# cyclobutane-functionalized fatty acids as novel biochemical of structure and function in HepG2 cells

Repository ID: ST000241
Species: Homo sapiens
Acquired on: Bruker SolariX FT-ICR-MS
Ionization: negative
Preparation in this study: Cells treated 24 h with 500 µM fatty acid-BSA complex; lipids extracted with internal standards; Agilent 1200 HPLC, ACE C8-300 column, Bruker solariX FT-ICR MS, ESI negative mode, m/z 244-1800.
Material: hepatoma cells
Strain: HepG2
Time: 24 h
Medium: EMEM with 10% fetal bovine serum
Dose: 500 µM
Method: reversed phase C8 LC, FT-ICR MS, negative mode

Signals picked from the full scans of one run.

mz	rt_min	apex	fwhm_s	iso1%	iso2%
1463.021	27.67	1.8e5	16	-	-
836.433	27.69	7.1e5	9	-	-
831.573	27.70	1.3e6	108	-	-
694.621	27.70	6.2e5	12	51	-
837.436	27.73	2.6e5	13	-	-
814.539	27.75	1.7e6	48	-	-
828.555	27.75	3.4e5	76	-	-
1462.020	27.75	1.6e5	24	-	-
1489.029	27.76	3.5e5	26	-	-
816.546	27.78	3.0e5	36	-	-
239.522	27.79	4.5e5	9	-	-
749.565	27.82	4.0e5	97	-	-
858.588	27.82	1.9e5	34	-	-
853.556	27.84	1.6e5	11	-	-
830.570	27.87	2.5e6	111	-	-
815.543	27.88	9.1e5	50	-	-
718.485	27.90	2.4e5	25	-	-
718.480	27.90	1.7e5	17	-	-
1476.029	27.91	2.3e5	39	-	-
752.542	27.94	1.8e5	32	-	-
770.552	27.96	1.2e6	29	52	19
248.194	27.96	3.4e5	24	47	-
1534.034	27.96	2.4e5	30	-	-
239.856	27.97	4.3e5	12	-	-
1531.079	27.97	2.3e5	23	60	-
1452.024	27.97	1.8e5	22	-	-
814.519	27.97	1.6e5	30	-	-
745.541	27.98	3.0e6	23	-	-
1438.016	27.98	7.6e5	17	-	-
1477.033	27.98	2.9e5	22	-	-
1464.034	28.00	5.6e5	21	113	-
721.533	28.00	3.3e5	25	-	-
786.507	28.00	3.2e5	19	-	-
1535.039	28.00	2.0e5	21	-	-
239.522	28.01	1.1e6	23	42	-
745.524	28.01	2.6e5	26	-	-
359.277	28.01	2.5e5	24	48	-
829.558	28.01	2.0e5	21	-	-
812.522	28.01	1.8e5	25	-	-
718.523	28.03	1.8e7	24	44	10
744.537	28.03	6.6e6	23	-	-
1439.019	28.03	6.6e5	17	60	23
1490.039	28.03	2.9e5	20	86	-
239.522	28.04	1.1e6	4	43	-
746.544	28.04	7.0e5	22	-	-
1504.056	28.06	2.9e5	18	98	-
719.495	28.06	1.8e5	26	-	-
831.510	28.06	1.7e5	21	-	-
1450.017	28.07	2.9e5	28	100	-
1530.076	28.07	2.7e5	25	-	-
781.515	28.07	2.4e5	23	-	-
829.513	28.12	5.0e5	21	-	-
796.570	28.13	1.9e5	26	79	-
864.463	28.15	4.5e5	11	62	-
830.591	28.16	2.1e5	92	-	-
756.537	28.16	1.6e5	33	-	-
828.510	28.18	9.9e5	23	-	-
1514.044	28.19	1.7e5	6	-	-
830.505	28.21	3.0e5	24	-	-
808.565	28.21	1.7e5	19	-	-
778.557	28.30	1.6e5	22	-	-
889.716	28.48	1.2e6	16	26	-
887.709	28.52	5.5e6	15	69	-
295.924	28.54	3.3e5	14	65	-
887.672	28.57	1.9e5	15	-	-
892.491	28.66	1.9e5	8	-	-
899.710	28.66	1.8e5	8	-	-
747.548	28.69	2.9e5	20	-	-
749.564	28.69	1.8e5	22	-	-
873.695	28.69	1.6e5	10	-	-
856.584	28.70	4.2e5	24	-	-
777.529	28.70	3.5e5	22	32	-
876.714	28.70	1.7e5	10	-	-
830.569	28.72	8.0e5	30	-	-
959.683	28.72	2.2e5	11	53	-
849.696	28.72	1.7e5	9	-	-
815.543	28.72	1.6e5	19	-	-
264.867	28.75	4.4e5	9	-	-
750.512	28.75	3.0e5	29	-	-
977.751	28.75	2.9e5	15	99	-
875.710	28.75	2.6e5	12	-	-
1028.766	28.76	2.7e5	11	-	-
794.521	28.76	2.6e5	23	-	-
814.539	28.78	3.0e5	23	-	-
991.765	28.78	2.2e5	11	-	-
795.573	28.79	2.9e5	24	-	-
831.573	28.81	4.5e5	22	35	-
1027.763	28.81	3.5e5	11	-	-
802.540	28.81	3.3e5	26	-	-
794.551	28.82	7.8e6	22	49	14
264.867	28.82	4.9e5	13	46	-
935.684	28.82	2.2e5	8	58	-
1590.063	28.85	1.8e5	10	92	-
794.510	28.85	1.6e5	15	-	-
967.767	28.87	1.5e5	10	-	-
925.723	28.90	3.0e5	11	64	-
901.724	28.94	5.1e5	11	64	-
899.709	28.94	1.9e5	12	-	-
987.712	29.03	6.0e5	10	61	32
903.740	29.03	4.5e5	11	62	-
1019.795	29.03	3.5e5	11	54	-
985.695	29.03	2.8e5	12	74	-
1003.765	29.03	1.9e5	26	-	-
961.697	29.05	4.1e5	12	77	42
877.726	29.06	2.9e5	8	48	-
963.714	29.11	3.4e5	11	77	-
951.737	29.15	3.6e5	12	73	-
953.752	29.16	1.1e6	13	70	-
927.738	29.21	7.0e5	10	54	-
1013.725	29.27	9.1e5	12	73	35
929.754	29.28	9.4e5	11	66	20
1015.742	29.33	7.4e5	10	67	36
1018.740	29.33	2.8e5	11	-	-
989.727	29.34	1.2e6	10	59	32
1075.712	29.36	2.5e5	7	-	-
979.766	29.42	2.0e6	10	72	-
981.782	29.46	1.9e6	12	70	28
955.768	29.51	1.8e6	13	68	20
1041.754	29.54	1.9e6	11	69	35
1021.810	29.57	3.0e5	7	52	-
958.782	29.60	1.6e5	16	-	-
1007.795	29.70	6.7e6	12	70	27
335.959	29.70	3.7e5	13	73	-
1010.805	29.75	4.4e5	12	29	-
1024.784	29.78	2.5e5	16	56	-
979.767	29.78	1.6e5	35	-	-
983.797	29.84	4.3e5	11	79	33
796.567	29.88	2.4e5	21	-	-
772.558	29.93	5.0e5	29	-	-
980.770	29.97	1.5e5	16	-	-
770.552	30.03	3.3e6	39	48	-
797.570	30.06	1.6e5	33	-	-
770.533	30.09	2.7e5	38	-	-
256.866	30.11	1.9e5	38	-	-
747.548	30.14	3.0e5	107	-	-
748.551	30.22	1.6e5	112	-	-
856.584	30.70	6.0e5	386	-	-
768.536	30.82	1.5e5	108	-	-
814.539	30.94	2.1e5	79	-	-
776.526	31.02	1.0e6	686	-	-
778.531	31.03	1.8e5	47	-	-
766.521	31.06	1.6e5	59	-	-
832.576	31.11	3.2e5	16	-	-
777.529	31.51	5.4e5	327	-	-
778.531	31.85	1.7e5	34	-	-
857.587	32.36	3.5e5	271	-	-
830.549	33.14	1.6e5	7	-	-
830.570	33.48	1.5e6	925	-	-
831.573	33.73	8.5e5	773	-	-
750.511	33.88	5.1e5	265	-	-
748.551	34.69	1.6e5	22	-	-
751.514	35.00	2.6e5	13	-	-
830.549	35.18	1.6e5	12	-	-
854.569	35.27	1.7e5	41	-	-
778.531	35.35	1.8e5	117	-	-
830.548	35.75	1.6e5	7	-	-
847.559	35.91	1.9e5	17	-	-
854.568	36.76	1.7e5	13	-	-
898.554	37.60	1.6e5	13	-	-
803.543	37.95	3.5e5	253	-	-
847.559	38.10	1.7e5	49	-	-
1369.857	38.44	1.7e5	25	-	-
1421.883	38.48	2.0e5	40	84	-
1395.869	38.75	2.1e5	41	-	-
858.655	38.90	1.6e5	11	-	-
1369.858	39.01	2.0e5	23	88	-
1396.872	39.05	2.1e5	59	-	-
854.568	39.78	1.7e5	120	-	-
878.567	39.89	1.6e5	17	-	-
1369.859	39.89	1.5e5	29	73	-
778.531	40.50	1.6e5	31	-	-
878.567	40.70	1.7e5	21	-	-
1450.915	40.80	1.9e5	84	-	-
1449.911	40.99	2.4e5	66	-	-
1425.903	41.04	1.7e5	104	-	-
1424.901	41.23	3.2e5	77	-	-
1423.898	41.28	4.2e5	81	-	-
1399.892	41.28	2.0e5	72	-	-
1398.888	41.47	3.9e5	83	-	-
1397.884	41.97	4.0e5	101	-	-
1399.891	42.13	1.8e5	48	-	-
751.515	42.19	1.5e5	73	-	-
1371.873	42.25	2.6e5	100	99	-
878.568	43.00	1.5e5	25	-	-
898.554	43.74	1.7e5	25	-	-
751.514	44.06	1.6e5	156	-	-
766.521	44.09	2.0e5	14	-	-
1451.927	44.21	2.9e5	48	-	-
1427.919	44.76	2.1e5	115	-	-
1425.913	45.01	4.4e5	110	-	-
1452.932	45.09	2.3e5	125	-	-
1401.907	45.10	1.8e5	44	-	-
1426.916	45.27	4.1e5	119	-	-
827.083	45.43	1.7e5	177	-	-
1401.908	45.54	1.7e5	39	-	-
1399.900	45.73	3.4e5	85	-	-
1400.904	45.78	3.5e5	82	-	-
1451.928	45.87	1.7e5	21	-	-
766.521	46.13	2.0e5	35	-	-
1401.907	46.16	1.7e5	59	-	-
